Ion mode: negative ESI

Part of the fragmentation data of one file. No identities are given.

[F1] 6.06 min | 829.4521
mz_values = [85.027,85.064,87.044,93.033,109.029,111.044,112.047,113.059,125.096,126.099,128.070,129.074,137.023,140.071,167.058,168.065,169.069,222.114,304.270,304.303,335.221,336.225];
intensity_values = [4,17,7,17,4,29,3,16,6,3,77,14,4,7,86,100,19,5,5,5,4,4];

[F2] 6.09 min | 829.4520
mz_values = [75.008,85.065,87.044,93.033,94.037,98.032,102.115,111.044,113.059,125.096,128.070,129.074,137.023,140.070,167.058,168.065,169.069,268.762,278.963,304.301,314.678,638.697];
intensity_values = [7,11,6,10,5,5,5,27,7,8,74,9,7,6,78,100,21,5,5,6,6,5];

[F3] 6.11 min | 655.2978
mz_values = [93.037,95.061,131.143,304.267,304.302,325.938,620.150];
intensity_values = [51,41,39,64,100,39,45];

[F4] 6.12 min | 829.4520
mz_values = [85.064,93.033,109.027,111.043,125.095,128.071,167.058,168.065,169.069,304.275,516.999,740.298];
intensity_values = [9,20,9,27,11,52,100,81,8,11,6,7];

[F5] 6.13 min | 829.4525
mz_values = [83.049,93.033,99.857,102.895,103.058,109.029,112.075,116.143,128.070,167.058,168.065,169.069,175.123,304.288,434.758,462.088,706.597];
intensity_values = [13,48,8,9,8,8,15,9,19,100,64,13,9,13,9,10,10];

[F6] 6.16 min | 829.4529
mz_values = [64.050,154.093,177.910,509.473];
intensity_values = [85,90,100,93];

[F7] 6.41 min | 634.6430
mz_values = [152.022,184.899,304.269,435.812,529.914,577.012];
intensity_values = [70,78,92,100,89,94];

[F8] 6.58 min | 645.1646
mz_values = [96.957,118.991,168.988,214.814,218.985,280.001,299.803,330.981,368.975,418.976,569.198];
intensity_values = [8,12,64,100,47,10,9,13,13,36,10];

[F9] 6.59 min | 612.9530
mz_values = [59.972,78.917,90.063,96.129,135.167,304.263,304.296];
intensity_values = [11,100,10,10,11,11,14];

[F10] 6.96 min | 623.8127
mz_values = [126.904];
intensity_values = [100];

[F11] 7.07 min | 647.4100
mz_values = [304.277,436.209,472.829,647.412];
intensity_values = [66,49,50,100];

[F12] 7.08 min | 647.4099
mz_values = [103.023,214.821,304.284,626.868,647.409];
intensity_values = [8,100,14,9,18];

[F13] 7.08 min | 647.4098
mz_values = [51.639,57.178,57.464,69.676,79.656,80.354,83.434,105.441,135.388,143.532,149.096,271.346,304.282];
intensity_values = [17,20,15,18,18,17,18,22,17,21,100,22,25];

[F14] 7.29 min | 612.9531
mz_values = [118.974,221.195,270.008,547.758];
intensity_values = [72,100,84,92];

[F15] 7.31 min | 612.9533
mz_values = [68.458,84.248,85.275,89.668,221.182,354.156,388.500,462.372];
intensity_values = [69,58,64,69,100,62,84,73];

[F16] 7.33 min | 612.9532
mz_values = [130.880,170.015,181.149,221.183,221.204,463.067];
intensity_values = [60,69,72,100,64,68];

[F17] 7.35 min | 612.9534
mz_values = [84.028,130.976,132.138,169.202,182.991,221.189,386.983];
intensity_values = [77,90,96,78,88,100,78];

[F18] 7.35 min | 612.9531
mz_values = [193.100,221.190,400.736];
intensity_values = [30,100,31];

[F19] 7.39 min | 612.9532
mz_values = [89.118,203.850,213.201,217.879,234.730,262.712,268.034,270.183,273.340,506.865,555.425];
intensity_values = [76,76,89,83,75,100,83,97,97,99,87];

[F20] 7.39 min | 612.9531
mz_values = [57.065,168.988,171.114,202.142,206.200,214.797,304.289,444.717];
intensity_values = [8,9,9,8,9,100,12,9];

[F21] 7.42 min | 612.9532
mz_values = [221.179,290.325,302.898,364.675];
intensity_values = [100,94,94,94];

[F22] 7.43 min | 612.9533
mz_values = [70.003,82.904,99.909,221.186,464.857];
intensity_values = [42,46,44,100,64];

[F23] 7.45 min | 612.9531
mz_values = [55.935,169.856,180.235,221.196,362.879,428.071];
intensity_values = [65,71,90,100,84,78];

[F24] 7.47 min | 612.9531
mz_values = [141.905,154.061,214.802,242.023,304.275,382.173];
intensity_values = [10,9,100,10,14,11];

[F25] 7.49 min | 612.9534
mz_values = [55.060,71.975,79.031,193.191,193.214,197.848,214.797,233.983,294.679,304.298];
intensity_values = [8,9,9,9,8,9,100,10,9,11];

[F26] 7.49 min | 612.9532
mz_values = [50.780,62.533,71.066,85.294,109.539,143.726,150.014,234.486,235.785];
intensity_values = [71,100,76,73,75,93,75,85,94];

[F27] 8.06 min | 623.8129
mz_values = [55.202,58.227,88.655,96.354,97.563,126.904,137.275,174.692,260.428,273.384,303.659,605.333];
intensity_values = [4,4,4,4,4,100,4,4,5,5,5,4];
